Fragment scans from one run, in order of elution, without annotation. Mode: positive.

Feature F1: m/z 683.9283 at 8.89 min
mz,intensity
129.1021,134
143.1173,115
186.1494,105
187.1075,402
196.1330,166
201.1233,328
214.1429,221
253.1544,162
267.1697,625
270.1803,100
271.1656,158
272.1614,130
285.1803,422
298.1765,124
326.2430,113
329.1813,585
342.2379,302
343.1976,558
356.2537,321
370.2333,908
371.2371,156
384.2491,999
385.2518,201
442.2651,217
456.2827,237
483.3170,658
484.3188,197
497.3331,481
498.3365,117
577.3631,196
577.8635,143
596.3994,173
610.4149,130
670.4098,160
674.9252,102
683.9327,161

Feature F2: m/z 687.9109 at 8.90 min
mz,intensity
129.1018,117
143.1168,146
186.1487,90
187.1075,481
196.1328,167
201.1228,244
214.1432,173
253.1543,119
267.1701,754
268.1728,132
272.1598,87
285.1804,366
286.1841,96
298.1762,117
326.2428,84
329.1821,554
330.1854,106
342.2382,221
343.1974,330
356.2542,298
370.2325,433
371.2365,104
384.2486,999
385.2521,206
442.2655,230
456.2822,107
483.3170,352
484.3186,107
497.3332,488
498.3346,145
577.3628,110
577.8668,110
596.3996,85
610.4149,106
670.4114,87
687.9096,167

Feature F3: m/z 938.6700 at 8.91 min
mz,intensity
142.0849,76
185.1640,64
196.1318,195
197.1341,24
210.1461,28
213.1595,173
214.1605,29
227.1751,27
241.1554,21
255.1725,20
312.2278,88
326.2433,999
327.2466,236
328.2481,24
340.2598,63
425.3106,29
439.3269,521
439.3766,25
440.3287,108
441.3369,25
453.3438,29
486.3891,25
538.3970,40
552.4100,229
553.4170,81
554.4301,21
566.4261,23
665.4911,125
666.4972,42
702.9027,39
703.4000,25
778.5723,82

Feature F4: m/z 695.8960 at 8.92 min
mz,intensity
143.1171,137
152.0703,74
171.1137,55
187.1078,541
196.1323,112
201.1243,132
214.1436,240
258.1431,82
267.1702,525
268.1725,159
285.1800,327
329.1835,173
343.1988,69
351.1643,156
356.2529,274
366.2408,55
370.2309,89
384.2487,597
385.2527,188
464.2521,78
483.3161,91
497.3355,282
498.3342,90
552.8365,122
553.3372,55
588.3556,186
588.8544,103
589.3596,56
610.4117,89
629.8686,79
651.8850,79
673.9005,78
674.3958,98
678.3755,88
686.4130,65
695.9033,999

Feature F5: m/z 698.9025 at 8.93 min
mz,intensity
143.1171,182
171.1119,67
186.1487,77
187.1081,512
196.1330,103
201.1239,140
214.1420,198
258.1468,69
267.1697,628
268.1744,139
285.1804,453
329.1822,173
340.2577,163
351.1630,139
356.2547,194
370.2325,176
384.2493,819
385.2521,213
464.2506,95
497.3351,348
498.3371,176
552.8369,91
588.3569,129
588.8570,132
610.4184,74
629.8682,140
652.3852,82
673.8939,93
674.3958,88
680.8968,138
694.9179,959
695.4213,835
695.9081,999
696.4069,574
696.9090,370
698.9039,721

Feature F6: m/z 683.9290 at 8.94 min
mz,intensity
143.1172,113
171.1128,59
187.1075,365
196.1339,94
214.1440,99
258.1450,98
267.1699,641
268.1734,106
284.1968,54
285.1806,388
286.1842,59
298.1763,76
329.1820,575
330.1856,118
343.1977,52
356.2539,260
357.2577,44
370.2346,75
384.2491,999
385.2517,218
442.2659,246
443.2706,44
483.3174,71
497.3329,633
498.3358,172
541.8456,50
542.3482,51
555.3487,81
577.3624,147
577.8647,80
610.4169,197
611.4193,76
656.3974,135
657.3996,45
674.9238,54
683.9296,104

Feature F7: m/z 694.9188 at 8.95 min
mz,intensity
143.1174,137
171.1127,126
186.1496,54
187.1070,345
196.1327,115
201.1221,243
214.1442,171
258.1442,52
267.1699,776
268.1742,119
272.1593,64
284.1952,100
285.1814,456
286.1848,70
329.1828,102
343.1978,343
344.1992,89
351.1627,90
356.2531,280
357.2567,81
384.2487,999
385.2531,290
456.2803,167
464.2500,54
497.3326,578
498.3342,165
548.8539,52
584.3703,66
584.8729,51
588.3524,90
588.8558,77
610.4158,180
611.4202,70
670.4102,82
685.9141,55
694.9190,548

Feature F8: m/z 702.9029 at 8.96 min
mz,intensity
142.0846,14
159.0928,26
201.1222,38
214.1428,16
227.1742,16
267.1703,50
285.1808,40
326.2455,29
331.1669,12
340.2607,37
343.1957,20
354.2755,26
356.2541,29
384.2497,61
388.1653,20
467.3549,24
497.3328,28
559.8415,14
580.4484,15
595.8689,16
596.3445,13
610.4203,12
673.9058,13
680.8940,21
681.3917,29
681.8985,28
683.8990,18
684.4080,19
693.9038,13
694.3979,16
695.9116,23
696.4189,18
698.9105,23
699.4042,42
699.9045,18
702.9057,999

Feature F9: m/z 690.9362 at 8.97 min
mz,intensity
143.1177,116
171.1130,58
186.1492,66
187.1078,197
196.1333,128
201.1229,304
214.1446,110
215.1406,73
267.1706,584
268.1736,117
272.1602,72
284.1952,63
285.1805,396
302.1493,62
329.1828,66
340.2596,121
343.1971,373
344.2019,63
356.2540,349
370.2334,71
384.2487,999
385.2529,170
388.1686,61
453.3427,82
456.2829,266
483.3172,58
497.3337,613
498.3367,205
584.3765,88
584.8729,55
588.3539,54
588.8535,57
610.4158,188
670.4146,75
671.4142,54
690.9382,88

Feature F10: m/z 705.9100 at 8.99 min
mz,intensity
130.0656,65
130.0845,198
159.0919,440
187.0888,47
201.1239,75
214.1423,48
267.1701,79
271.1457,51
285.1815,56
299.1388,273
300.1444,76
316.1656,535
317.1695,110
331.1631,154
332.1666,56
340.2587,75
341.2649,51
360.1718,189
361.1759,47
373.1651,91
384.2504,106
388.1638,480
389.1689,109
546.2479,91
574.2439,248
575.2460,75
675.3220,79
701.9299,89
702.4281,119
702.9038,999
703.3248,286
703.4065,840
703.9059,336
704.3230,161
704.4089,156
705.9130,727

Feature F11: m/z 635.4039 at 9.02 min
mz,intensity
132.1012,115
175.1083,187
214.1434,138
215.1403,108
232.1266,115
244.1249,89
246.1453,557
247.1457,115
258.1464,175
267.1702,393
271.1628,94
280.1615,105
283.7177,173
285.1765,145
298.2356,136
316.1868,103
316.2482,323
342.2409,204
343.2360,110
345.2096,140
354.2796,103
370.2327,271
384.2477,255
420.3015,98
427.2083,94
437.1942,999
438.1956,222
483.3158,236
497.3331,199
585.3896,115
591.4082,94
592.1866,105
596.3956,91
616.5629,91
627.4547,108
632.4124,108

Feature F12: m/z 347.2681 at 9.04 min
mz,intensity
99.0772,42
100.1106,999
101.1135,128
107.0850,50
111.0210,33
114.0894,216
115.0950,53
121.0854,34
128.1075,39
129.1026,64
133.0753,43
142.0861,157
150.1321,32
156.1025,48
157.1384,129
162.0366,50
164.1436,42
171.1341,43
185.1665,72
186.1713,31
197.1274,37
210.1488,79
213.1596,59
213.1800,60
224.1650,35
227.1751,562
228.1785,52
234.1868,80
241.2345,45
244.1996,43
290.7265,106
291.2318,86
326.2430,106
340.2594,442
341.2655,46
347.2698,45

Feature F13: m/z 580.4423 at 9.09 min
mz,intensity
100.1115,162
114.0901,204
119.0853,675
129.1022,110
135.0802,185
142.0851,605
144.0810,173
166.0350,105
166.0959,91
167.0785,160
185.1647,179
196.1319,320
210.1499,360
213.1579,213
224.1657,154
227.1733,158
241.1918,89
276.7101,192
277.2110,190
288.1701,139
326.2436,999
327.2460,245
333.7514,89
340.2563,329
341.2661,278
371.1429,101
428.9045,97
437.1888,354
438.1961,154
439.3262,131
439.8320,173
453.3441,175
454.3423,91
532.7397,89
552.4082,93
580.4432,204

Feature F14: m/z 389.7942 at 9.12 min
mz,intensity
95.0847,28
100.1099,68
114.0898,303
123.1177,26
131.0000,40
132.1010,67
142.0858,481
143.0865,27
149.0222,145
150.1298,60
154.1615,36
185.1638,149
196.1327,204
197.1344,38
213.1596,263
214.1615,31
220.1677,613
227.1755,114
255.1699,98
276.7098,999
277.2110,304
277.7139,72
283.7151,37
290.7268,29
326.2442,695
326.2955,32
327.2447,64
333.2519,887
333.3021,28
333.7540,348
334.2547,80
340.2574,117
352.2857,29
354.2358,30
370.2946,56
389.7933,172

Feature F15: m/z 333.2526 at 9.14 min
mz,intensity
107.0487,276
107.0838,218
114.0900,425
129.1003,430
133.0844,165
136.0747,207
141.1476,197
142.0809,191
147.0663,223
150.1288,388
170.0705,197
180.0788,197
185.1694,239
191.0932,223
196.1329,473
201.9651,165
204.1327,175
211.1429,191
212.1190,197
218.1530,202
220.1688,999
233.0530,175
235.1816,186
243.0678,197
245.0018,213
276.7051,409
277.2141,229
299.1766,207
303.1068,175
315.0234,175
321.6858,181
326.2430,919
327.2497,255
329.2304,255
330.6974,383
331.2209,197

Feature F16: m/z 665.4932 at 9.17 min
mz,intensity
119.0841,123
129.1015,235
130.1035,81
142.0858,247
143.0886,89
185.1641,98
187.1105,81
196.1310,461
197.1371,98
213.1608,249
225.1238,92
254.1602,130
267.0432,85
326.2426,999
327.2463,285
338.6600,90
339.2036,80
340.2631,80
341.2631,81
343.1934,98
356.2184,197
365.0417,101
437.1929,869
437.2300,83
438.1976,217
439.3304,416
453.3413,103
455.2051,99
470.2100,83
476.7674,83
552.4090,87
573.0145,94
639.3735,90
661.3923,119
661.8886,80
665.4966,296

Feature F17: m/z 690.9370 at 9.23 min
mz,intensity
143.1176,173
171.1124,150
196.1331,140
201.1234,476
214.1422,114
215.1411,78
267.1697,837
272.1614,130
285.1808,505
326.2444,296
327.2460,91
340.2593,414
341.2617,81
342.2365,100
343.1971,792
344.2025,204
356.2541,361
357.2163,94
370.2324,96
384.2491,999
385.2556,285
386.2584,75
453.3440,147
456.2812,302
497.3323,643
498.3356,289
499.3364,90
548.8522,76
569.3618,107
571.3477,95
584.3695,193
584.8738,119
610.4166,269
611.4196,81
670.4102,178
690.9349,93

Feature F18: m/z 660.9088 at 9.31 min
mz,intensity
129.1011,309
157.0969,62
186.1492,144
187.1068,64
196.1332,90
200.1298,47
214.1439,254
239.1377,43
253.1545,341
254.1579,48
256.1661,81
258.1447,44
271.1646,148
324.2281,55
328.2235,55
329.1812,146
330.1842,38
342.2379,425
343.2422,77
356.2178,71
370.2334,999
371.2370,187
442.2659,98
469.3021,554
470.3041,155
525.8312,41
554.3423,181
554.8446,123
555.3475,89
561.3516,36
582.3828,49
630.3958,37
651.9068,86
652.4079,65
656.3954,46
660.9100,96

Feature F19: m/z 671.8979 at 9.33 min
mz,intensity
129.1008,257
172.1332,68
185.1648,50
186.1486,134
196.1333,89
214.1431,277
239.1374,63
253.1545,243
256.1652,52
271.1635,74
326.2440,332
327.2469,102
328.2245,64
342.2376,196
343.2411,57
356.2174,202
370.2335,542
371.2350,61
439.3294,123
469.3014,251
470.3033,76
487.2885,86
494.2958,78
536.8260,52
565.3328,306
565.8374,121
566.3371,75
572.3403,115
628.8661,83
629.3657,93
641.3805,82
650.8795,97
651.3773,65
662.9064,74
663.3987,61
671.8991,999

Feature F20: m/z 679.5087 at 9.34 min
mz,intensity
196.1324,87
210.1517,120
227.1738,89
270.2802,97
285.1271,80
302.1509,278
311.1952,112
326.2433,796
327.2455,187
340.2597,383
340.3430,70
341.2647,78
345.1729,80
354.2780,161
370.2312,148
382.2153,112
437.1918,209
439.3284,331
441.2982,73
441.3380,69
453.3440,292
454.3434,131
469.3049,141
483.3202,73
508.5839,108
568.2898,70
628.8635,70
640.3506,91
641.0644,72
658.0294,91
661.8715,141
671.9033,228
672.4026,223
672.8934,256
674.0175,84
679.5103,999

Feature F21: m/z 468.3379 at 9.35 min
mz,intensity
95.0851,107
100.1101,666
130.0858,117
185.1656,396
196.1317,142
199.1817,119
210.1489,132
213.1590,291
227.1793,220
257.1636,383
267.2427,96
287.6989,343
288.1997,88
294.7118,184
326.2439,708
327.2453,201
335.1282,96
340.2592,566
341.2591,191
344.2398,113
347.2667,94
347.7678,115
350.1433,98
351.2505,360
351.7545,132
396.8126,122
403.8067,163
407.7913,605
408.2919,375
408.7914,121
439.3242,107
449.2468,92
453.3440,124
465.3545,92
466.5203,117
468.3356,999

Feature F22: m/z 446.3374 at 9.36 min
mz,intensity
100.1103,427
114.0900,849
121.0654,231
128.1053,277
129.1012,254
130.0641,410
130.0850,225
142.0857,999
146.9912,208
154.0798,358
171.1544,231
174.1237,196
181.0110,196
192.0776,219
196.1292,335
196.1845,214
202.0661,271
213.1580,445
214.1616,283
227.1763,433
235.1790,294
240.1702,196
245.1824,254
255.1716,231
326.2438,595
333.2553,312
335.1241,514
336.1216,237
340.2570,838
342.0327,231
362.8821,208
370.2900,271
401.2582,266
427.9517,214
443.3371,312
443.8468,248

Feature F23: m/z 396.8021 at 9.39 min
mz,intensity
100.0740,53
100.1105,287
107.0836,52
114.0901,317
119.0845,60
128.1043,102
142.0860,579
143.0879,110
150.1295,153
156.1022,51
185.1637,155
196.1325,170
197.1318,67
198.1531,53
210.1483,259
213.1597,204
220.1681,975
227.1739,229
228.1817,55
240.1835,90
255.1691,140
257.1290,54
276.7101,999
277.2109,408
283.7190,102
326.2432,645
327.2477,127
333.2507,229
333.2747,78
333.7537,163
340.2606,644
340.7604,240
341.2646,93
354.2712,89
393.2957,92
396.8029,251

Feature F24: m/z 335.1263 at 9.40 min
mz,intensity
95.0840,373
96.0849,224
105.0409,231
111.0028,194
112.0759,224
114.0915,462
124.0169,224
129.1014,663
131.0005,261
132.0407,201
132.9876,216
135.0819,239
137.0766,268
142.0849,395
143.0898,224
149.1033,268
150.1298,201
155.0597,268
158.0066,410
169.1375,224
177.0191,209
180.1161,231
193.1325,201
201.1509,224
207.9969,201
209.0011,395
221.0948,298
235.1848,239
240.1749,276
244.1296,194
250.2566,231
253.1112,224
257.1985,343
305.2141,253
326.2472,574
335.1258,999

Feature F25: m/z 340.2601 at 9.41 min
mz,intensity
95.0851,121
100.1111,266
107.0846,81
114.0899,85
124.1235,75
126.0242,73
129.1008,191
131.0025,67
134.0194,67
142.0979,65
150.1298,115
158.0461,77
166.9889,67
182.1168,65
186.2213,92
196.1324,148
220.1678,216
227.1801,108
265.0173,67
276.7088,110
282.2084,73
282.2778,999
282.3155,77
283.2828,320
298.0646,64
298.1802,62
307.0110,67
311.2518,65
320.0529,65
323.3059,79
324.2879,87
326.2435,285
327.2448,85
336.1292,92
336.2670,64
338.2330,117

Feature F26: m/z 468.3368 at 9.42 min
mz,intensity
95.0845,79
100.1107,372
142.0875,55
156.1011,47
185.1649,166
196.1312,51
199.1830,58
213.1601,160
227.1769,94
235.1816,64
249.1984,50
257.1629,158
258.1664,74
271.1816,77
283.7195,46
287.6994,127
288.2054,93
290.7244,131
291.2254,48
291.7298,48
292.1967,47
326.2438,588
327.2463,133
340.2590,152
344.2398,112
351.2518,299
351.7486,78
362.2672,43
403.8121,65
407.7934,322
408.2943,185
408.7932,82
439.3376,47
453.3393,48
456.7640,52
468.3381,999

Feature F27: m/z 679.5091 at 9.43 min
mz,intensity
129.1002,256
157.0957,122
159.0925,262
171.1493,109
186.1497,110
196.1338,373
210.1481,220
213.1596,234
214.1462,101
253.1542,294
285.1207,171
311.1975,129
326.2427,999
327.2451,235
338.6723,212
339.1707,182
340.2609,141
350.1017,177
354.2160,149
370.2345,339
373.1668,120
382.2135,206
437.1946,999
438.1974,315
439.3294,254
544.8095,106
573.3137,159
648.8696,215
657.8698,146
658.3665,112
660.8790,129
661.3860,178
661.8699,123
670.8772,190
671.3882,157
679.5112,169

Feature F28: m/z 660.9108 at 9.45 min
mz,intensity
95.0845,96
114.0541,53
124.0748,53
129.1014,727
143.0807,125
157.0968,110
169.0972,50
186.1486,280
187.1077,316
196.1332,429
214.1438,392
215.1444,54
228.1694,58
239.1389,50
240.1353,49
253.1546,655
254.1571,109
256.1664,149
258.1459,145
271.1651,230
280.1669,64
298.1755,64
324.2277,154
329.1824,287
330.1860,64
342.2388,488
343.2422,100
356.2184,59
370.2341,999
371.2376,179
442.2668,127
469.3022,308
470.3051,83
554.3425,123
554.8449,75
656.3988,48

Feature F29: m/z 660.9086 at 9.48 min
mz,intensity
129.1012,390
157.0956,60
172.1331,64
186.1486,107
187.1080,74
196.1338,98
200.1283,106
214.1438,262
239.1384,104
253.1547,238
254.1588,61
256.1663,104
257.1510,59
270.1802,58
271.1646,124
324.2278,61
328.2234,141
329.1818,184
342.2384,371
343.2400,76
356.2184,366
370.2336,999
371.2370,198
442.2665,92
469.3022,757
470.3046,224
554.3421,215
554.8450,181
555.3473,120
561.3536,117
561.8543,71
582.3874,83
651.9069,71
652.4078,86
656.3979,61
660.9110,141

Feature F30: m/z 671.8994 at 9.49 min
mz,intensity
129.1017,264
143.0806,82
157.0980,173
182.1182,95
186.1483,102
196.1331,135
200.1272,233
214.1436,336
239.1387,84
253.1537,382
256.1662,153
258.2796,243
271.1665,154
326.2433,390
327.2456,114
328.2250,118
342.2396,331
343.1968,149
356.2187,326
370.2335,837
371.2371,176
437.1938,171
439.3256,204
440.3295,91
456.2807,89
469.3039,548
470.3038,140
483.3153,109
494.2984,129
561.3502,158
565.3358,149
572.3425,93
572.8450,121
650.8698,122
662.8945,88
671.8998,999

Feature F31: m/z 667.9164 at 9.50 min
mz,intensity
129.1017,301
130.1035,61
157.0969,105
172.1317,81
186.1487,146
200.1276,150
214.1439,170
239.1395,102
240.2688,67
253.1544,274
256.1648,149
257.1493,66
258.2796,143
271.1656,156
324.2289,90
326.2413,122
342.2390,512
343.1986,93
343.2430,77
356.2172,199
357.2184,94
370.2339,999
371.2367,204
439.3281,74
456.2832,74
469.3021,687
470.3054,226
532.8481,70
533.3438,85
561.3512,299
561.8516,157
565.3309,130
572.3412,104
582.3884,83
658.9127,86
667.9221,111

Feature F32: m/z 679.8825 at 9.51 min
mz,intensity
129.1003,37
172.1340,23
186.1476,35
196.1322,25
214.1443,55
253.1583,24
256.1682,21
258.2782,23
271.1635,39
327.2477,21
342.2392,37
356.2166,27
370.2360,118
371.2366,35
437.1912,90
438.1969,41
441.2968,22
469.3017,42
470.3090,32
494.3032,22
516.3080,21
572.3447,40
572.8414,39
647.8835,41
648.3956,28
657.8763,45
658.3843,34
660.8810,25
669.9110,27
670.4065,28
670.8650,22
671.3916,33
671.9092,21
672.9017,33
677.4081,21
679.8843,999

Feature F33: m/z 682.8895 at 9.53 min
mz,intensity
129.1018,170
186.1474,100
192.0935,77
196.1331,115
205.1005,198
211.1425,51
214.1434,57
220.0873,350
221.0925,66
231.0812,95
235.1129,127
253.1557,144
263.1054,163
281.1175,83
326.2428,93
340.2595,63
370.2353,146
371.2335,59
437.1951,58
449.1527,122
449.6523,63
484.2686,66
540.8123,65
543.8228,48
544.3230,55
572.8439,60
655.8715,63
657.8708,65
661.8905,75
678.3829,48
678.9005,53
679.8836,729
680.3897,611
680.8846,326
681.3889,112
682.8923,999

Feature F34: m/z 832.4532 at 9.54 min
mz,intensity
129.1015,123
159.0915,206
187.1068,203
192.0927,215
201.1226,132
205.1019,429
220.0879,999
231.0806,177
235.1104,342
263.1065,295
270.1272,114
281.1170,601
282.1186,132
340.2588,150
354.2751,161
361.2808,150
370.3018,130
388.1659,282
436.1678,107
445.0213,125
445.3498,244
446.0213,132
449.6882,351
450.0213,159
450.3613,123
467.3557,114
489.2128,141
506.8456,107
556.6133,107
607.4018,123
631.3726,110
669.3701,125
688.8683,152
689.3755,192
689.8936,241
690.8613,132

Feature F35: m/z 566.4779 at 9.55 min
mz,intensity
192.0930,63
193.0968,52
203.0849,56
204.0895,52
205.1011,341
206.1047,289
207.1090,45
220.0881,999
221.0916,874
222.0953,150
231.0805,46
232.0839,48
235.1116,212
236.1153,219
237.1183,40
263.1069,161
264.1103,185
265.1133,38
281.1176,179
282.1205,222
283.1233,43

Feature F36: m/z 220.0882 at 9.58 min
mz,intensity
115.0532,23
165.0700,107
189.0697,153
190.0770,137
191.0853,999
192.0915,319
193.0960,45
220.0876,20

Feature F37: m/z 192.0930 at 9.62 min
mz,intensity
115.0534,65
152.0620,58
165.0700,460
166.0734,57
176.0617,37
178.0779,24
188.0617,31
189.0698,889
190.0766,524
192.0921,999

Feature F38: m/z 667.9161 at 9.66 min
mz,intensity
129.1015,283
143.1173,43
186.1491,172
187.1082,82
196.1334,108
214.1439,286
253.1547,305
254.1575,48
258.1456,42
267.1706,125
270.1814,69
271.1651,152
285.1809,76
324.2283,63
329.1819,171
342.2388,414
343.2408,74
356.2558,49
370.2336,999
371.2362,193
384.2493,166
385.2521,43
442.2659,97
483.3168,661
484.3202,159
532.8397,56
547.3556,38
555.3510,40
561.3502,326
561.8516,183
562.3524,65
596.4007,67
656.3973,41
658.9114,93
659.4155,83
667.9178,147

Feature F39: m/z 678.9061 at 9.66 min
mz,intensity
129.1014,207
143.0800,38
143.1177,42
186.1482,187
187.1075,37
196.1333,106
214.1432,318
215.1454,38
253.1548,235
267.1700,112
270.1799,50
271.1647,95
285.1793,41
324.2276,37
342.2386,247
343.2428,50
370.2338,587
371.2383,113
384.2502,93
483.3171,254
484.3193,94
494.2957,127
494.7990,65
505.2985,38
543.8325,75
544.3368,52
572.3412,260
572.8427,177
573.3438,65
635.8691,49
647.8881,52
648.3888,38
657.8853,51
669.9036,114
670.4050,59
678.9066,999

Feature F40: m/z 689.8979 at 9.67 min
mz,intensity
253.1547,14
342.2374,20
370.2328,25
413.2657,14
678.9094,16
679.4130,21
686.8918,661
687.3931,511
687.8953,224
689.8998,999

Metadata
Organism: Photorhabdus or Xenorhabdus
Mass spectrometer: impact
Preparation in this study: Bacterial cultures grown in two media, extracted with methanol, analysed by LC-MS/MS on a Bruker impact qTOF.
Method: Bruker impact qTOF LC-MS/MS
Material: bacterial culture extract
Extract: methanol
Title: PhotoXeno Thai screen
Accession: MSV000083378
